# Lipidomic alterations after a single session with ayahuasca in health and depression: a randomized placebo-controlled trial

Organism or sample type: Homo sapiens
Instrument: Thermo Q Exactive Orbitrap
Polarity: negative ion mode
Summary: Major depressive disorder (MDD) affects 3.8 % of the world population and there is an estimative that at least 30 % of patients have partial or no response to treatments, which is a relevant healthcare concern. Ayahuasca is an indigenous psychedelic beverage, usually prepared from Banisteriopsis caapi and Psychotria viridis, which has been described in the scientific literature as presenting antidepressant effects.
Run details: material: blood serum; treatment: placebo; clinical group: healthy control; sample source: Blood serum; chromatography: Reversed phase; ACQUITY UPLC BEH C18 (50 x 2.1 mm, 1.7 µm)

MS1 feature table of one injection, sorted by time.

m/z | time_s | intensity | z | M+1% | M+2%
436.8581 | 147 | 1.1e5 | - | - | -
141.0112 | 148 | 3.0e5 | - | - | -
215.1652 | 149 | 1.0e5 | - | - | -
463.0127 | 149 | 8.7e4 | - | - | -
139.0230 | 150 | 8.7e4 | - | - | -
434.8611 | 151 | 4.6e5 | - | - | -
140.9719 | 151 | 1.5e5 | - | - | -
125.9000 | 151 | 9.2e4 | - | - | -
146.9182 | 151 | 8.2e4 | - | - | -
283.0286 | 154 | 2.3e5 | - | - | -
300.0095 | 154 | 1.9e5 | - | - | -
192.9586 | 154 | 1.9e5 | - | - | -
131.0350 | 154 | 8.2e4 | - | - | -
231.0873 | 154 | 7.7e4 | - | - | -
375.8938 | 155 | 2.0e5 | - | - | -
818.5849 | 155 | 7.6e4 | - | - | -
330.9558 | 156 | 1.5e5 | - | - | -
385.2357 | 156 | 1.1e5 | - | - | -
352.9485 | 157 | 1.7e5 | - | - | -
129.0193 | 157 | 1.3e5 | - | - | -
360.8788 | 157 | 7.6e4 | - | - | -
259.1187 | 157 | 7.8e4 | - | - | -
140.9735 | 159 | 1.3e5 | - | - | -
255.1238 | 159 | 7.6e4 | - | - | -
117.0194 | 160 | 7.9e4 | - | - | -
628.7459 | 160 | 7.9e4 | - | - | -
172.9501 | 160 | 9.6e4 | - | - | -
171.0663 | 160 | 8.7e4 | - | - | -
136.9359 | 160 | 8.7e4 | - | - | -
275.9711 | 160 | 8.1e4 | - | - | -
300.9120 | 161 | 9.9e4 | - | - | -
358.9506 | 162 | 7.6e4 | - | - | -
290.8834 | 163 | 8.8e4 | - | - | -
290.1690 | 165 | 8.1e4 | - | - | -
146.9599 | 165 | 1.7e5 | - | - | -
293.9454 | 167 | 1.4e5 | - | - | -
274.8794 | 168 | 1.1e5 | - | - | -
534.8202 | 168 | 9.5e4 | - | - | -
452.8729 | 168 | 8.5e4 | - | - | -
435.8607 | 169 | 1.3e5 | - | - | -
314.8733 | 171 | 1.1e5 | - | - | -
172.9653 | 171 | 9.7e4 | - | - | -
452.2944 | 171 | 8.4e4 | - | - | -
312.8988 | 171 | 3.4e5 | 1 | 19 | -
273.1344 | 171 | 1.0e5 | - | - | -
392.8508 | 171 | 7.8e4 | - | - | -
372.8650 | 172 | 2.0e5 | - | - | -
141.0625 | 172 | 1.4e5 | - | - | -
141.0245 | 173 | 1.1e5 | - | - | -
818.5842 | 173 | 7.6e4 | - | - | -
443.2403 | 174 | 1.4e5 | - | - | -
453.1986 | 174 | 1.3e5 | - | - | -
470.8279 | 174 | 1.0e5 | - | - | -
417.2677 | 174 | 8.2e4 | - | - | -
141.0111 | 175 | 2.7e5 | - | - | -
140.9719 | 175 | 1.6e5 | - | - | -
512.8384 | 175 | 1.6e5 | 1 | 34 | -
165.0192 | 175 | 8.5e4 | - | - | -
376.9437 | 176 | 9.4e4 | - | - | -
550.7688 | 176 | 9.0e4 | - | - | -
401.2179 | 176 | 8.2e4 | - | - | -
392.9064 | 177 | 3.8e5 | - | - | -
508.8124 | 177 | 2.1e5 | - | - | -
147.0132 | 177 | 7.8e4 | - | - | -
431.8349 | 178 | 9.8e4 | - | - | -
572.8050 | 180 | 1.5e5 | - | - | -
294.8882 | 181 | 3.0e5 | - | - | -
448.8460 | 181 | 1.3e5 | - | - | -
430.8354 | 183 | 2.7e5 | - | - | -
371.8681 | 183 | 2.6e5 | - | - | -
524.2777 | 183 | 9.6e4 | - | - | -
172.9655 | 183 | 9.5e4 | - | - | -
293.8910 | 184 | 4.3e5 | - | - | -
329.2484 | 184 | 2.4e5 | 1 | 24 | -
426.8529 | 184 | 8.0e4 | - | - | -
141.0626 | 185 | 1.1e5 | - | - | -
350.8500 | 185 | 8.7e4 | - | - | -
231.9434 | 186 | 8.1e4 | - | - | -
141.0111 | 187 | 2.2e5 | - | - | -
217.0900 | 187 | 7.6e4 | - | - | -
141.0113 | 189 | 2.6e5 | - | - | -
337.1427 | 189 | 2.5e5 | - | - | -
347.1713 | 189 | 2.4e5 | - | - | -
339.1396 | 189 | 8.4e4 | - | - | -
628.7458 | 189 | 7.6e4 | - | - | -
406.9359 | 190 | 1.3e5 | - | - | -
294.9425 | 190 | 9.8e4 | - | - | -
348.2754 | 191 | 2.3e5 | - | - | -
352.8570 | 191 | 1.1e5 | - | - | -
235.9209 | 191 | 9.5e4 | - | - | -
471.8825 | 191 | 8.2e4 | - | - | -
141.0113 | 191 | 2.8e5 | - | - | -
315.9272 | 193 | 4.6e5 | - | - | -
146.9601 | 193 | 1.8e5 | - | - | -
141.0225 | 194 | 2.7e5 | - | - | -
141.0122 | 194 | 2.3e5 | - | - | -
125.8998 | 194 | 1.2e5 | - | - | -
500.2781 | 195 | 1.5e5 | - | - | -
141.0246 | 195 | 1.0e5 | - | - | -
147.9701 | 195 | 8.1e4 | - | - | -
146.9181 | 195 | 7.6e4 | - | - | -
272.9227 | 195 | 7.6e4 | - | - | -
216.9865 | 196 | 1.6e5 | - | - | -
236.9530 | 196 | 1.5e5 | - | - | -
351.2205 | 196 | 9.5e4 | - | - | -
509.8120 | 196 | 9.0e4 | - | - | -
300.0801 | 196 | 7.7e4 | - | - | -
217.0233 | 196 | 7.7e4 | - | - | -
216.9943 | 197 | 3.4e5 | - | - | -
146.9605 | 197 | 1.5e5 | - | - | -
490.8731 | 197 | 1.3e5 | - | - | -
471.8825 | 197 | 8.7e4 | - | - | -
267.2329 | 198 | 4.4e5 | 1 | 25 | -
532.9811 | 198 | 2.4e5 | - | - | -
217.0906 | 198 | 1.3e5 | - | - | -
172.9500 | 198 | 9.1e4 | - | - | -
136.9360 | 198 | 8.5e4 | - | - | -
574.9661 | 198 | 7.7e4 | - | - | -
365.8885 | 199 | 1.8e5 | - | - | -
171.0663 | 199 | 9.9e4 | - | - | -
318.0365 | 199 | 8.3e4 | - | - | -
472.9167 | 199 | 8.3e4 | - | - | -
131.0349 | 199 | 8.1e4 | - | - | -
141.0112 | 200 | 2.9e5 | - | - | -
393.9040 | 201 | 2.4e5 | - | - | -
519.2794 | 201 | 9.3e4 | - | - | -
358.9509 | 201 | 9.2e4 | - | - | -
271.9255 | 201 | 8.5e4 | - | - | -
348.8755 | 202 | 2.5e5 | - | - | -
382.0124 | 202 | 1.6e5 | - | - | -
257.1395 | 202 | 7.8e4 | - | - | -
243.1601 | 202 | 9.8e4 | - | - | -
201.0152 | 202 | 8.9e4 | - | - | -
330.8926 | 203 | 2.9e5 | - | - | -
467.3116 | 203 | 2.4e5 | - | - | -
241.1445 | 203 | 8.7e4 | - | - | -
387.2022 | 203 | 8.3e4 | - | - | -
203.9827 | 204 | 2.3e5 | - | - | -
614.9841 | 204 | 1.8e5 | - | - | -
330.9469 | 204 | 1.7e5 | - | - | -
550.8397 | 204 | 8.4e4 | - | - | -
217.0119 | 205 | 4.0e5 | - | - | -
224.9928 | 205 | 1.8e5 | - | - | -
378.9849 | 205 | 1.8e5 | - | - | -
451.8749 | 205 | 1.8e5 | - | - | -
188.9718 | 205 | 1.1e5 | - | - | -
523.0205 | 205 | 9.7e4 | - | - | -
351.2207 | 205 | 9.0e4 | - | - | -
116.9209 | 205 | 7.6e4 | - | - | -
441.0176 | 205 | 4.0e5 | 1 | 26 | -
476.9844 | 205 | 2.7e5 | 1 | 38 | 29
517.0035 | 205 | 2.4e5 | - | - | -
216.9203 | 205 | 1.7e5 | - | - | -
442.9796 | 205 | 1.6e5 | - | - | -
201.0333 | 205 | 1.1e5 | - | - | -
290.9059 | 205 | 1.1e5 | - | - | -
194.9817 | 205 | 1.1e5 | - | - | -
141.0628 | 205 | 1.0e5 | - | - | -
140.9737 | 205 | 1.0e5 | - | - | -
273.1343 | 205 | 9.9e4 | - | - | -
345.1553 | 205 | 8.8e4 | - | - | -
410.1619 | 205 | 8.4e4 | - | - | -
217.0139 | 206 | 4.4e5 | - | - | -
255.9486 | 206 | 4.3e5 | - | - | -
390.9135 | 206 | 2.4e5 | - | - | -
365.0314 | 206 | 2.3e5 | 1 | 25 | -
336.9517 | 206 | 2.0e5 | - | - | -
412.8951 | 206 | 1.8e5 | - | - | -
222.9764 | 206 | 1.6e5 | - | - | -
543.2840 | 206 | 1.2e5 | - | - | -
279.0391 | 206 | 1.2e5 | - | - | -
568.9477 | 206 | 1.1e5 | - | - | -
494.9404 | 206 | 8.7e4 | - | - | -
174.9924 | 207 | 3.3e5 | - | - | -
400.9981 | 207 | 2.8e5 | - | - | -
344.9988 | 207 | 2.5e5 | - | - | -
194.9556 | 207 | 2.5e5 | - | - | -
424.8559 | 207 | 1.7e5 | - | - | -
345.0344 | 207 | 1.2e5 | - | - | -
118.0411 | 207 | 1.1e5 | - | - | -
452.2939 | 207 | 9.9e4 | - | - | -
316.9122 | 207 | 9.3e4 | - | - | -
272.9229 | 207 | 8.1e4 | - | - | -
318.9950 | 207 | 4.6e5 | - | - | -
256.9459 | 207 | 4.6e5 | - | - | -
379.0037 | 207 | 3.7e5 | 1 | 35 | -
314.9158 | 207 | 3.5e5 | - | - | -
360.9766 | 207 | 3.4e5 | - | - | -
141.0111 | 207 | 2.4e5 | - | - | -
203.9907 | 207 | 2.3e5 | - | - | -
216.9172 | 207 | 2.2e5 | - | - | -
269.0131 | 207 | 1.9e5 | - | - | -
392.8926 | 207 | 1.2e5 | - | - | -
468.8365 | 207 | 1.0e5 | - | - | -
552.9702 | 207 | 9.3e4 | - | - | -
309.0317 | 207 | 9.3e4 | - | - | -
357.1917 | 207 | 8.3e4 | - | - | -
335.8958 | 207 | 8.2e4 | - | - | -
476.2780 | 208 | 2.8e5 | - | - | -
396.9819 | 208 | 1.5e5 | - | - | -
